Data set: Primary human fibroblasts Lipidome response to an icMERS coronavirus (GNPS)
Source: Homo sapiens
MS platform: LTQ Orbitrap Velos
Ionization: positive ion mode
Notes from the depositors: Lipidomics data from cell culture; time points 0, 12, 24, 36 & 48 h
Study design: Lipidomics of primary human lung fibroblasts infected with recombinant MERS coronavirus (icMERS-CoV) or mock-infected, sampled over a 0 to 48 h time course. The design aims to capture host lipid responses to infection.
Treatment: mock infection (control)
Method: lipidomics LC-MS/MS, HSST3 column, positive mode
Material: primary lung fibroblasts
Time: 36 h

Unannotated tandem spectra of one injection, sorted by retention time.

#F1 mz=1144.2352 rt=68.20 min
Peak|peak_mz|Rel. Int.
1|517.5067|4
2|532.0539|3
3|532.7526|3
4|533.4465|2
5|541.6730|4
6|552.6985|33
7|553.6772|3
8|567.5046|3
9|592.7030|100
10|661.8704|4
11|759.8035|27
12|788.6342|4
13|809.5872|4
14|891.6736|5
15|892.7206|4
16|1069.2522|2
17|1070.1943|2
18|1084.1277|11
19|1108.1384|3
20|1112.1183|18
21|1126.1190|38
22|1127.0775|6

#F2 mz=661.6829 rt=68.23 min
Peak|peak_mz|Rel. Int.
1|325.3445|2
2|381.4053|2
3|493.6923|2
4|507.6581|2
5|535.7626|2
6|549.7062|2
7|577.7529|3
8|585.8430|3
9|587.7296|3
10|591.7476|2
11|601.7211|4
12|603.7270|7
13|604.7653|2
14|605.6593|8
15|615.7664|3
16|619.8058|5
17|625.7814|16
18|629.8220|3
19|631.8120|2
20|642.7731|9
21|643.7960|100
22|644.7960|7

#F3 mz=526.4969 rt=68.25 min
Peak|peak_mz|Rel. Int.
1|268.2996|3
2|269.3029|3
3|296.3309|3
4|297.3344|4
5|507.5688|4
6|508.5713|1
7|526.4973|100

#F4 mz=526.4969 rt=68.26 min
Peak|peak_mz|Rel. Int.
1|507.7388|100
2|508.7322|42

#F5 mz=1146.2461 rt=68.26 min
Peak|peak_mz|Rel. Int.
1|104.9332|6
2|154.9924|6
3|269.3009|7
4|300.3260|13
5|374.2107|7
6|418.3770|7
7|505.3083|6
8|526.4902|10
9|545.7225|7
10|552.6079|65
11|587.5069|7
12|594.6543|100
13|625.3152|6
14|939.2026|6
15|1050.6704|6
16|1099.7089|8

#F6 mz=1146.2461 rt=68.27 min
Peak|peak_mz|Rel. Int.
1|519.5646|1
2|534.7123|2
3|538.8153|1
4|552.7213|44
5|553.8789|2
6|592.8164|2
7|593.8160|5
8|594.7676|100
9|595.6151|2
10|608.8092|3
11|759.8741|6
12|1114.1741|3
13|1128.2366|6
14|1146.2329|11

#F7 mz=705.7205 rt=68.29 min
Peak|peak_mz|Rel. Int.
1|184.0290|12
2|398.4507|7
3|421.4883|3
4|564.7015|3
5|574.7098|23
6|578.8735|3
7|579.5938|8
8|632.7316|3
9|644.7944|3
10|645.7344|5
11|646.8507|4
12|647.7787|4
13|649.6756|3
14|658.8046|3
15|663.8744|3
16|669.8380|12
17|672.8984|4
18|673.9092|3
19|677.8593|4
20|686.8372|30
21|687.8207|100
22|688.7399|16

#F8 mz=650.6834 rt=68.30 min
Peak|peak_mz|Rel. Int.
1|268.3021|3
2|295.3586|25
3|323.3922|24
4|324.4036|4
5|327.4030|3
6|382.4567|2
7|384.4592|3
8|536.7537|3
9|537.6578|3
10|590.7177|3
11|592.7747|79
12|594.6995|4
13|604.7675|5
14|614.7805|5
15|615.8106|9
16|616.7428|4
17|618.8721|3
18|621.8910|5
19|622.8878|3
20|631.8608|10
21|632.8104|100
22|633.7589|28

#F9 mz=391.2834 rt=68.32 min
Peak|peak_mz|Rel. Int.
1|71.1051|9
2|113.0974|27
3|149.0180|85
4|167.0117|20
5|251.0939|2
6|261.0526|20
7|279.1512|100
8|279.8207|4
9|307.2744|2
10|373.4024|9
11|374.3552|1

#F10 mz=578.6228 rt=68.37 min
Peak|peak_mz|Rel. Int.
1|95.0856|4
2|97.1012|3
3|109.1011|3
4|123.1169|2
5|266.2840|2
6|268.2997|6
7|269.3027|2
8|294.3151|10
9|296.3309|6
10|300.3254|1
11|308.3311|2
12|309.3346|2
13|322.3467|6
14|324.3622|11
15|326.3412|3
16|328.3572|2
17|350.3778|4
18|352.3933|2
19|547.5994|2
20|559.6014|2
21|560.6125|12
22|578.6161|100

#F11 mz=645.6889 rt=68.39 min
Peak|peak_mz|Rel. Int.
1|165.1240|4
2|207.1891|3
3|267.3203|3
4|323.3220|3
5|351.4140|3
6|435.4828|6
7|477.6775|6
8|519.6656|7
9|533.6633|4
10|561.7566|7
11|571.7685|5
12|575.7192|3
13|585.7396|5
14|587.7914|10
15|589.6575|5
16|599.7600|3
17|603.7418|11
18|609.6602|8
19|613.7651|3
20|626.8974|7
21|627.7434|100
22|628.7485|12

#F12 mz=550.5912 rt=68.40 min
Peak|peak_mz|Rel. Int.
1|549.5764|11
2|549.6529|1
3|550.0646|1
4|550.1021|1
5|550.2982|1
6|550.3365|1
7|550.3761|1
8|550.4149|1
9|550.5827|100
10|550.6540|32
11|550.7264|1
12|550.8447|1
13|550.8831|1

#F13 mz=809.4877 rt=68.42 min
Peak|peak_mz|Rel. Int.
1|95.0855|4
2|97.1011|2
3|109.1010|4
4|111.1171|3
5|121.1009|1
6|123.0800|1
7|123.1168|2
8|125.0000|2
9|146.9817|9
10|149.0599|1
11|151.1490|1
12|184.0730|100
13|185.0767|11
14|340.0033|4
15|483.3054|2
16|514.9821|1
17|586.6024|1
18|604.5334|3
19|625.5172|1
20|626.5829|15
21|750.5801|7
22|791.7250|2

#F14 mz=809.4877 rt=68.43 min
Peak|peak_mz|Rel. Int.
1|184.0278|15
2|339.9731|13
3|417.4851|51
4|435.4719|100
5|527.5322|4
6|552.7751|4
7|555.4808|7
8|625.7328|4
9|626.6439|5
10|684.8213|3
11|697.8066|3
12|735.6500|4
13|749.6810|16
14|750.6982|73
15|751.8322|7
16|752.7996|7
17|753.7417|13
18|765.9113|3
19|781.9315|5
20|790.8540|19
21|791.8759|50
22|792.5737|23

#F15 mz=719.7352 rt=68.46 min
Peak|peak_mz|Rel. Int.
1|184.0298|8
2|577.6829|5
3|578.5890|45
4|579.5367|3
5|593.5428|3
6|645.8145|3
7|659.7533|10
8|660.8976|8
9|661.7278|6
10|662.7325|16
11|663.7338|16
12|673.8096|4
13|674.8772|3
14|683.7368|12
15|684.7015|5
16|685.8088|4
17|686.7742|4
18|687.7469|6
19|691.8730|5
20|700.8854|34
21|701.8020|100
22|702.7791|18

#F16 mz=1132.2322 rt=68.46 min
Peak|peak_mz|Rel. Int.
1|268.2980|2
2|282.3163|3
3|296.3306|23
4|297.3337|1
5|300.3254|17
6|324.3621|4
7|328.3593|1
8|352.3928|2
9|356.3868|1
10|524.5785|2
11|529.4093|1
12|534.5949|5
13|552.6068|100
14|553.6093|13
15|554.6118|4
16|561.6154|1
17|562.6292|4
18|578.6237|8
19|579.6267|15
20|580.6378|89
21|608.6696|2

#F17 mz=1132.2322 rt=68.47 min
Peak|peak_mz|Rel. Int.
1|524.6871|1
2|552.6953|75
3|553.6868|11
4|554.7290|5
5|578.7578|6
6|579.7778|12
7|580.7087|100
8|581.6586|2
9|608.7519|4

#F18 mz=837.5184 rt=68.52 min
Peak|peak_mz|Rel. Int.
1|184.0191|3
2|305.3602|2
3|319.3877|2
4|333.4026|1
5|340.0229|16
6|347.4217|1
7|444.9420|5
8|462.9431|9
9|464.5317|2
10|480.7521|1
11|552.6647|2
12|651.7280|1
13|652.7496|5
14|654.7882|3
15|777.7898|8
16|778.7485|100
17|779.7050|6
18|780.7997|13
19|781.7980|13
20|819.0775|9
21|819.9646|19
22|820.6082|18

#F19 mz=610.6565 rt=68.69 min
Peak|peak_mz|Rel. Int.
1|149.0446|37
2|221.0838|45
3|239.0944|25
4|281.0503|28
5|285.0093|91
6|296.3307|56
7|297.3339|70
8|299.0610|41
9|300.3255|72
10|301.3288|100
11|302.3319|27
12|352.3926|37
13|353.3963|58
14|354.3964|15
15|355.0692|88
16|356.3868|31
17|357.3914|65
18|358.3951|18
19|400.9845|20
20|418.9944|13
21|591.6619|54
22|592.6646|22

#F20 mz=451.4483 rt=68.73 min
Peak|peak_mz|Rel. Int.
1|93.9180|32
2|95.0856|69
3|97.1012|44
4|106.8929|36
5|109.1012|100
6|110.1414|35
7|111.1162|36
8|123.1172|54
9|163.9511|30
10|165.0742|36
11|203.2514|29
12|255.9041|31
13|279.7952|32
14|335.9041|36
15|342.2610|43
16|392.9033|34

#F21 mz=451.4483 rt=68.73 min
Peak|peak_mz|Rel. Int.
1|109.1341|3
2|125.1188|2
3|127.1529|1
4|137.1538|2
5|165.1918|1
6|177.2121|1
7|179.1706|2
8|181.1009|1
9|193.2422|2
10|207.2144|2
11|291.3632|1
12|297.2918|2
13|309.3611|4
14|335.3744|1
15|337.3693|2
16|363.0989|2
17|391.3841|4
18|393.3070|1
19|405.4893|2
20|415.4559|9
21|431.9506|1
22|433.4696|100

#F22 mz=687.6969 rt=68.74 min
Peak|peak_mz|Rel. Int.
1|351.4065|6
2|379.3797|8
3|393.4478|7
4|407.4871|7
5|421.4718|9
6|435.4913|9
7|449.5161|9
8|491.5734|10
9|519.6144|10
10|533.7110|8
11|547.7415|10
12|554.7616|9
13|555.7565|17
14|556.7510|6
15|561.6684|9
16|575.6147|6
17|589.7557|8
18|603.7278|9
19|617.7614|7
20|631.7599|6
21|651.8018|11
22|669.8226|100

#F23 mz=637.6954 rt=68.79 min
Peak|peak_mz|Rel. Int.
1|259.1700|23
2|366.4040|4
3|367.4121|7
4|544.6703|4
5|549.7384|5
6|561.5561|4
7|562.6339|5
8|567.7189|5
9|572.6508|5
10|573.7425|6
11|577.6081|6
12|579.6453|5
13|581.4531|43
14|590.8212|8
15|591.7172|100
16|592.4001|5
17|602.7679|12
18|605.8340|5
19|609.7888|8
20|618.8362|15
21|619.7281|87
22|620.8049|91

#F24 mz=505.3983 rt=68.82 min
Peak|peak_mz|Rel. Int.
1|123.0883|2
2|125.1370|3
3|151.0653|5
4|153.0251|4
5|165.1638|4
6|253.2621|3
7|267.1740|5
8|281.2256|3
9|283.1529|3
10|333.4049|3
11|337.4155|5
12|361.4290|4
13|379.4168|4
14|416.9854|3
15|417.7621|2
16|431.4684|3
17|445.3474|3
18|447.4415|4
19|449.4203|4
20|469.5254|3
21|487.5508|100
22|488.4482|6

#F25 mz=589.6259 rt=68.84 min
Peak|peak_mz|Rel. Int.
1|137.0589|5
2|151.0822|8
3|165.1131|5
4|193.2141|9
5|281.3336|4
6|295.3483|5
7|337.3011|8
8|351.4111|8
9|365.4198|10
10|393.4452|11
11|407.4886|12
12|421.4969|12
13|435.5108|13
14|449.5036|10
15|477.5556|13
16|505.6721|14
17|519.6169|8
18|533.6526|7
19|553.7375|4
20|570.7898|5
21|571.7075|100
22|572.7819|10

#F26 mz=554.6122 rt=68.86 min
Peak|peak_mz|Rel. Int.
1|296.3310|23
2|297.3344|31
3|298.3376|5
4|300.3259|3
5|301.3291|3
6|535.6001|14
7|536.6039|6
8|554.6138|100

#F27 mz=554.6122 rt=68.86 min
Peak|peak_mz|Rel. Int.
1|535.8575|100
2|536.9152|7

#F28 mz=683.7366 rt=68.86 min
Peak|peak_mz|Rel. Int.
1|132.1381|18
2|133.1415|3
3|296.3306|1
4|552.6069|19
5|553.6100|100

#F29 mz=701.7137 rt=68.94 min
Peak|peak_mz|Rel. Int.
1|309.3631|5
2|323.3075|6
3|351.3988|6
4|365.4244|6
5|393.4554|6
6|407.4877|6
7|435.5175|6
8|477.5785|5
9|519.7104|5
10|533.6143|6
11|603.7352|5
12|613.8221|6
13|617.7646|6
14|627.7982|5
15|641.7842|6
16|643.8990|11
17|645.7544|7
18|655.9084|6
19|665.8151|13
20|682.9713|10
21|683.8469|100
22|684.7635|6

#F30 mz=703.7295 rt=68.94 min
Peak|peak_mz|Rel. Int.
1|184.0559|10
2|185.0372|2
3|365.4343|3
4|392.4288|2
5|563.6855|4
6|579.4742|7
7|630.7861|4
8|631.7529|6
9|632.8150|3
10|644.8148|5
11|646.7803|8
12|648.7560|5
13|658.9421|2
14|668.8478|13
15|669.8231|9
16|671.9164|3
17|672.8924|6
18|674.9941|3
19|676.9268|3
20|686.0993|13
21|686.8722|100
22|687.7939|55

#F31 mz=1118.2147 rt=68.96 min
Peak|peak_mz|Rel. Int.
1|254.2840|3
2|282.3151|4
3|296.3306|23
4|300.3260|5
5|310.3459|4
6|324.3621|2
7|352.3925|5
8|534.5971|5
9|548.6131|6
10|552.6068|90
11|566.6226|100

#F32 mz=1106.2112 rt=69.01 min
Peak|peak_mz|Rel. Int.
1|552.7498|51
2|553.7406|100
3|554.6903|50
4|555.4672|3

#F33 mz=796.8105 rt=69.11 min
Peak|peak_mz|Rel. Int.
1|184.0823|5
2|523.5929|3
3|524.6520|2
4|525.6442|2
5|655.6663|12
6|665.9156|2
7|670.8704|2
8|683.6880|2
9|684.7350|6
10|695.7628|3
11|713.9515|2
12|736.7566|2
13|737.7148|10
14|738.9071|2
15|739.7727|9
16|740.7316|100
17|741.7301|3
18|753.0054|2
19|760.7427|3
20|763.6793|4
21|778.8914|34
22|779.8627|6

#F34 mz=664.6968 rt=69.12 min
Peak|peak_mz|Rel. Int.
1|300.2702|1
2|323.3965|1
3|534.6771|2
4|538.6426|2
5|551.4176|3
6|552.4016|12
7|604.8010|1
8|607.3326|14
9|608.4893|100
10|609.3770|5
11|611.6185|2
12|618.7744|1
13|628.7078|3
14|629.6734|19
15|632.7881|1
16|634.9224|1
17|645.8915|3
18|646.8079|45
19|647.7253|16

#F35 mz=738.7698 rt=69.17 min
Peak|peak_mz|Rel. Int.
1|220.1470|6
2|361.3984|5
3|378.3225|17
4|521.6741|6
5|597.6929|12
6|607.7544|38
7|650.8496|10
8|665.9254|5
9|666.8629|6
10|673.8474|14
11|675.8538|5
12|678.7904|8
13|680.8077|22
14|682.7802|21
15|685.8774|11
16|692.8950|6
17|695.0077|7
18|702.9707|8
19|703.8262|18
20|720.1189|20
21|720.8353|100
22|721.7078|31

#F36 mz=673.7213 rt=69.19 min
Peak|peak_mz|Rel. Int.
1|151.1213|3
2|505.6166|3
3|519.7114|3
4|547.7540|4
5|555.7179|4
6|556.9043|4
7|560.9470|4
8|561.6756|4
9|575.7763|3
10|589.8730|4
11|613.8523|6
12|614.9194|4
13|615.7889|8
14|617.7031|4
15|628.9026|3
16|629.8241|2
17|631.7794|3
18|637.8147|7
19|641.8724|6
20|654.8812|10
21|655.8196|100
22|656.8215|10

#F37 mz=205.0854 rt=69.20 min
Peak|peak_mz|Rel. Int.
1|101.9424|7
2|119.0564|2
3|123.0842|17
4|131.0953|2
5|135.1101|26
6|143.1382|4
7|146.0786|9
8|149.0807|100
9|159.1305|19
10|163.1522|13
11|163.9989|20
12|168.1560|2
13|169.0888|2
14|177.2017|15
15|187.1756|19
16|187.9575|5

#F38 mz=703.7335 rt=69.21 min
Peak|peak_mz|Rel. Int.
1|184.0789|13
2|309.3654|3
3|321.3712|5
4|364.3780|5
5|365.4149|6
6|393.4633|13
7|394.4673|3
8|449.5470|15
9|564.7675|3
10|619.7958|2
11|627.7986|4
12|629.8787|2
13|631.7865|32
14|643.8246|3
15|645.7794|6
16|647.7991|6
17|661.8920|5
18|667.8380|16
19|671.8498|24
20|684.9145|23
21|685.8553|100
22|686.8193|7

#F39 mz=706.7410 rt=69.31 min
Peak|peak_mz|Rel. Int.
1|167.1877|2
2|184.0350|4
3|191.1822|1
4|324.3696|2
5|549.7598|1
6|580.5426|1
7|592.8543|1
8|613.7236|2
9|622.7915|2
10|632.8313|4
11|633.8494|1
12|646.9056|2
13|648.8656|2
14|653.8270|12
15|660.9344|2
16|671.1331|8
17|671.8763|100
18|672.8773|3
19|674.7738|2
20|688.0024|7
21|688.8798|23
22|689.8326|36

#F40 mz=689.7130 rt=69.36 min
Peak|peak_mz|Rel. Int.
1|151.1465|2
2|191.2356|4
3|366.4148|2
4|576.7934|2
5|613.8008|3
6|615.7994|4
7|629.7789|6
8|630.9052|3
9|631.7679|22
10|633.8206|15
11|639.8517|7
12|643.0072|2
13|643.8133|2
14|645.7956|3
15|646.7542|3
16|647.8242|5
17|653.7850|36
18|657.1443|2
19|657.7948|7
20|670.9072|15
21|671.8138|100
22|672.7146|9

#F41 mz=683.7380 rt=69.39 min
Peak|peak_mz|Rel. Int.
1|413.3622|11
2|431.3895|1
3|552.7343|100
4|553.5393|4
5|566.7473|5

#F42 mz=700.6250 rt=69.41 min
Peak|peak_mz|Rel. Int.
1|531.7035|3
2|537.5258|3
3|553.7496|8
4|554.8171|12
5|555.8245|6
6|567.8929|12
7|568.7644|31
8|569.7567|12
9|571.6937|5
10|572.6888|9
11|640.6918|4
12|641.9285|6
13|642.7345|7
14|643.7385|4
15|644.8160|3
16|657.8001|3
17|658.9190|3
18|665.7621|6
19|668.9072|4
20|681.8712|32
21|682.8291|64
22|683.7238|100

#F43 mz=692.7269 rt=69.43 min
Peak|peak_mz|Rel. Int.
1|324.3858|9
2|335.3641|4
3|352.3900|27
4|364.4306|5
5|368.4390|4
6|369.3990|3
7|370.4222|10
8|382.4583|12
9|422.4658|4
10|578.7244|5
11|579.7275|6
12|590.7451|3
13|632.7615|6
14|634.7599|7
15|636.7859|4
16|646.8568|6
17|656.8096|6
18|657.8203|22
19|662.8583|3
20|673.9786|12
21|674.8492|100
22|675.7710|57

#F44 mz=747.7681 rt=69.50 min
Peak|peak_mz|Rel. Int.
1|95.0854|2
2|97.1013|2
3|109.1012|3
4|111.1170|2
5|121.1011|1
6|123.1166|3
7|125.0000|2
8|137.1316|1
9|184.0730|100
10|185.0766|13
11|606.5520|2
12|729.7691|3

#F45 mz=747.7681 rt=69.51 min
Peak|peak_mz|Rel. Int.
1|184.0646|18
2|491.5648|2
3|605.6832|6
4|606.6565|59
5|649.6326|4
6|673.9434|2
7|687.8998|8
8|689.7688|3
9|690.9242|3
10|691.8652|3
11|701.8374|4
12|703.7977|3
13|704.7255|4
14|705.7916|4
15|711.9674|8
16|712.8524|5
17|715.8611|5
18|719.3450|2
19|719.9896|3
20|729.1880|10
21|729.9215|100
22|730.9451|14

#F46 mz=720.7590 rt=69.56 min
Peak|peak_mz|Rel. Int.
1|95.0856|2
2|97.1009|3
3|109.1012|3
4|111.1169|3
5|113.0958|1
6|123.1167|3
7|137.1328|1
8|155.1172|1
9|184.0730|100
10|185.0774|1
11|323.3251|1
12|326.3457|1
13|340.3574|2
14|365.3656|1
15|368.3929|1
16|380.3818|1
17|394.3965|1
18|579.5210|1
19|692.7652|1
20|701.7421|2
21|702.7474|7

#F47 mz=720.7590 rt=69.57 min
Peak|peak_mz|Rel. Int.
1|184.0554|9
2|255.2838|4
3|325.4043|5
4|353.4009|3
5|381.4413|4
6|423.4871|4
7|465.5203|4
8|493.6977|3
9|507.5804|3
10|535.5155|3
11|579.7704|5
12|646.9253|4
13|660.8467|5
14|662.9135|6
15|667.9052|4
16|674.8329|3
17|684.9775|4
18|685.8597|35
19|688.8544|3
20|701.9753|20
21|702.9830|57
22|703.8561|100

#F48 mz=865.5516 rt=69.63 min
Peak|peak_mz|Rel. Int.
1|340.0656|11
2|389.4716|2
3|417.5074|2
4|474.4822|2
5|490.4281|3
6|491.5893|100
7|492.5276|1
8|552.8103|2
9|608.8133|1
10|805.9249|1
11|806.8456|7
12|808.9319|1
13|846.9586|5
14|847.9109|10
15|848.6587|14

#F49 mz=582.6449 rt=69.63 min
Peak|peak_mz|Rel. Int.
1|352.6680|4
2|563.9561|100
3|564.9039|3

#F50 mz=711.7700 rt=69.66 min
Peak|peak_mz|Rel. Int.
1|132.1384|23
2|296.3313|1
3|324.3625|1
4|562.6288|2
5|580.6392|100
6|581.6425|30

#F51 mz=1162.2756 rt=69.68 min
Peak|peak_mz|Rel. Int.
1|296.3304|1
2|324.3623|1
3|562.6285|1
4|563.6292|2
5|580.6381|50
6|581.6411|100
7|582.6443|51

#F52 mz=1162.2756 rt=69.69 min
Peak|peak_mz|Rel. Int.
1|580.8641|52
2|581.8049|100
3|582.7272|51
4|583.6928|2

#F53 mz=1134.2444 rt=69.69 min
Peak|peak_mz|Rel. Int.
1|296.3305|5
2|297.3341|3
3|324.3604|1
4|325.3633|1
5|535.5934|1
6|552.6067|51
7|553.6100|98
8|554.6133|45
9|563.6307|2
10|564.6383|1
11|580.6382|48
12|581.6410|100
13|582.6443|55

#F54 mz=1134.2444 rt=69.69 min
Peak|peak_mz|Rel. Int.
1|552.7690|48
2|553.7291|89
3|554.7029|44
4|555.4435|2
5|580.7898|46
6|581.7747|100
7|582.7407|52
8|583.5735|2

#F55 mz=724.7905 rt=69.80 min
Peak|peak_mz|Rel. Int.
1|361.3533|2
2|364.3214|6
3|593.7936|1
4|606.8262|1
5|607.8479|2
6|652.7334|1
7|666.7247|1
8|668.8385|1
9|669.6917|5
10|671.9281|1
11|675.9028|1
12|688.8521|12
13|689.8486|19
14|706.8645|100
15|707.8459|9

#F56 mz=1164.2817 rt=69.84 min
Peak|peak_mz|Rel. Int.
1|296.3286|1
2|297.3331|1
3|325.3654|2
4|563.6309|1
5|564.6351|2
6|565.6350|1
7|580.6385|16
8|581.6412|66
9|582.6446|100
10|583.6481|65
11|584.6509|16

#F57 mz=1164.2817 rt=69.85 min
Peak|peak_mz|Rel. Int.
1|564.8029|1
2|580.7935|17
3|581.8091|67
4|582.7651|100
5|583.7230|68
6|584.7007|19

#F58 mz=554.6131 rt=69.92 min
Peak|peak_mz|Rel. Int.
1|296.3311|21
2|297.3345|28
3|298.3378|4
4|300.3257|3
5|301.3293|3
6|535.6003|13
7|536.6041|5
8|554.6139|100

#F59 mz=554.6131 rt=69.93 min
Peak|peak_mz|Rel. Int.
1|535.8856|100
2|537.0458|5

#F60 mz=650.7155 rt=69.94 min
Peak|peak_mz|Rel. Int.
1|139.0756|2
2|153.0661|3
3|155.1039|1
4|167.1581|1
5|169.1999|1
6|183.0967|1
7|195.1482|1
8|267.3083|2
9|285.2968|1
10|295.2966|18
11|300.3240|4
12|310.3715|13
13|323.3682|18
14|326.3576|2
15|328.3587|4
16|352.4115|1
17|356.4266|6
18|384.4608|1
19|398.3981|4
20|620.8408|1
21|632.8069|27
22|633.7640|100

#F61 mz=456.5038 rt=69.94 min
Peak|peak_mz|Rel. Int.
1|178.8746|5
2|178.9333|5
3|300.3259|32
4|301.3284|100
5|302.3316|93
6|311.3506|13
7|312.3530|17
8|339.3823|14
9|340.3829|19
10|413.9619|6

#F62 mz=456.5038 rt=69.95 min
Peak|peak_mz|Rel. Int.
1|302.3689|100
2|303.0675|3
3|312.3727|1
4|438.3859|3

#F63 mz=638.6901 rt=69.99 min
Peak|peak_mz|Rel. Int.
1|157.1733|5
2|283.3321|11
3|296.3404|5
4|300.3690|12
5|326.4008|6
6|328.3926|8
7|356.3910|15
8|358.3787|12
9|382.4686|7
10|550.7155|8
11|578.0938|7
12|578.8109|6
13|579.8724|10
14|580.6396|9
15|582.4207|24
16|592.8455|11
17|602.7881|5
18|606.8010|7
19|619.7734|43
20|620.7284|100
21|621.6021|34
22|630.0171|5
